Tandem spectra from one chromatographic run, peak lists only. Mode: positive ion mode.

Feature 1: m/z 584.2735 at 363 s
vs (> 70 %): [160.035, 398.193, 584.281]
m (10–30 %): [216.061, 399.195, 512.258, 564.273, 581.314]
w (≤ 10 %): [161.036, 177.050, 210.046, 244.057, 249.075, 274.106, 324.136, 336.145, 354.159, 378.189, 392.164, 393.173, 400.206, 408.165, 409.167, 410.178, 412.194, 417.205, 465.192, 467.192, 492.263, 513.268, 562.305, 565.269, 566.295, 571.276, 572.269, 582.305]

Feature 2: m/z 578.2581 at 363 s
vs (> 70 %): [408.163]
s (30–70 %): [336.148, 354.160, 392.172, 464.189]
m (10–30 %): [210.045, 228.055, 241.112, 308.148, 322.125, 324.140, 337.148, 351.125, 355.162, 409.165, 410.184, 411.153, 442.177, 507.244, 562.295]
w (≤ 10 %): [209.091, 210.090, 222.072, 238.049, 268.091, 278.100, 325.145, 338.155, 344.184, 380.163, 393.170, 424.130, 441.161, 465.194, 506.242, 525.255]

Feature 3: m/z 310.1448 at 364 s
vs (> 70 %): [290.136, 299.143]
s (30–70 %): [257.103, 300.149, 310.149]
m (10–30 %): [126.089, 154.088, 206.099, 208.107, 221.085, 223.100, 233.072, 238.044, 239.095, 241.113, 246.062, 256.051, 258.112, 282.149, 284.074, 289.733, 291.140]
w (≤ 10 %): [193.109, 228.057, 281.133, 290.178, 290.222, 302.103]

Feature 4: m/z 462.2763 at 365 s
vs (> 70 %): [462.282]
m (10–30 %): [344.220, 390.404]
w (≤ 10 %): [123.119, 135.104, 144.038, 158.998, 160.036, 164.031, 188.105, 203.907, 230.926, 294.135, 299.146, 313.881, 330.097, 351.094, 351.176, 365.139, 370.881, 376.247, 376.742, 379.148, 380.867, 381.159, 408.860, 409.271, 414.129, 418.869, 431.915, 435.716, 438.146, 440.152, 442.694, 456.141, 459.336]

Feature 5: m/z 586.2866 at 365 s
vs (> 70 %): [584.277]
s (30–70 %): [160.035, 398.191, 400.205]
m (10–30 %): [161.038, 216.061, 244.056, 398.249, 399.196, 401.211, 412.191, 416.226, 513.261, 524.322, 564.280]
w (≤ 10 %): [168.063, 170.076, 194.164, 217.120, 225.110, 245.064, 250.106, 256.061, 266.904, 269.139, 336.237, 358.123, 378.188, 392.313, 481.146, 483.966, 507.245, 512.262, 552.514, 576.344, 577.908]

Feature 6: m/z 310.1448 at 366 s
vs (> 70 %): [291.146, 299.143]
s (30–70 %): [154.087, 216.109, 221.086, 239.103, 281.700, 289.749, 290.137, 290.695, 292.311, 310.147]
m (10–30 %): [153.024, 171.056, 172.028, 197.028, 207.187, 210.047, 241.109, 244.049, 263.135, 274.132, 275.123, 280.075, 281.132, 283.121, 288.150, 290.255, 302.158]

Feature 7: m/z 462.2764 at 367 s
vs (> 70 %): [344.222]
s (30–70 %): [136.036, 141.050, 155.089, 345.231, 444.274]
m (10–30 %): [123.112, 138.051, 140.058, 165.091, 171.987, 194.079, 195.081, 240.144, 250.103, 294.129, 295.135, 304.908, 311.955, 342.857, 348.218, 362.224, 379.145, 392.168, 393.166, 428.172, 432.966, 457.230, 459.271, 459.322, 460.176, 460.257]

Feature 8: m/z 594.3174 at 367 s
vs (> 70 %): [594.323]
s (30–70 %): [392.166, 464.189]
m (10–30 %): [308.149, 324.135, 408.163, 424.133, 465.191, 591.409, 592.405]
w (≤ 10 %): [124.013, 126.094, 210.052, 250.106, 259.116, 264.060, 322.124, 330.904, 346.174, 380.163, 381.715, 382.182, 393.193, 408.116, 408.237, 410.170, 418.186, 422.175, 474.269, 489.284, 496.260, 496.575, 524.294, 527.133, 583.265, 584.283]

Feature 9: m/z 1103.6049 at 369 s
vs (> 70 %): [562.297]
s (30–70 %): [563.298, 564.315]
m (10–30 %): [380.168, 492.300, 565.321]
w (≤ 10 %): [156.999, 216.066, 227.107, 301.215, 344.189, 380.119, 408.159, 435.019, 452.138, 491.298, 514.281, 540.328, 543.351, 559.329, 564.812, 566.319, 568.113, 597.328, 629.350, 671.206, 713.294, 813.064, 830.683, 893.798, 996.779, 1000.364, 1018.627, 1021.882, 1036.369, 1101.777]

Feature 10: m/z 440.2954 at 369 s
vs (> 70 %): [422.289]
s (30–70 %): [423.294]
m (10–30 %): [214.108]
w (≤ 10 %): [109.105, 111.087, 114.053, 119.050, 123.081, 137.103, 158.963, 179.180, 204.938, 208.177, 215.101, 216.119, 220.193, 220.938, 228.125, 230.122, 239.051, 264.093, 276.232, 287.067, 296.101, 299.990, 316.018, 322.236, 336.150, 350.260, 418.267, 420.273, 421.331, 422.111, 424.298, 438.288, 440.291]

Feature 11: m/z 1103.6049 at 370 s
vs (> 70 %): [564.314]
s (30–70 %): [562.300, 563.300]
m (10–30 %): [565.318, 566.324]
w (≤ 10 %): [160.039, 176.065, 216.060, 380.164, 459.084, 470.269, 490.284, 491.281, 492.281, 493.299, 496.265, 547.304, 562.006, 563.455, 564.996, 567.286, 567.321, 586.304, 589.314, 629.859, 653.870, 715.970, 726.441, 727.853, 879.309, 904.026, 905.086, 995.931, 1031.934, 1052.411, 1102.042]

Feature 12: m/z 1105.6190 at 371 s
vs (> 70 %): [564.315]
s (30–70 %): [562.299, 565.319]
m (10–30 %): [563.301, 566.320]
w (≤ 10 %): [198.081, 302.166, 324.144, 376.260, 380.179, 386.181, 394.193, 402.167, 413.219, 450.916, 463.675, 474.287, 490.275, 492.290, 530.314, 542.341, 564.655, 564.859, 567.327, 573.143, 586.309, 606.262, 640.166, 646.820, 663.330, 688.863, 827.256, 1008.393, 1033.839, 1038.844, 1103.640]

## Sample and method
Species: Cyanobacteria
MS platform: maXis
Preparation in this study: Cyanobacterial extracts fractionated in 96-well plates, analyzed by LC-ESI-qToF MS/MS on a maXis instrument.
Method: LC-ESI-qToF MS/MS, maXis
Data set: Cyanobacteria
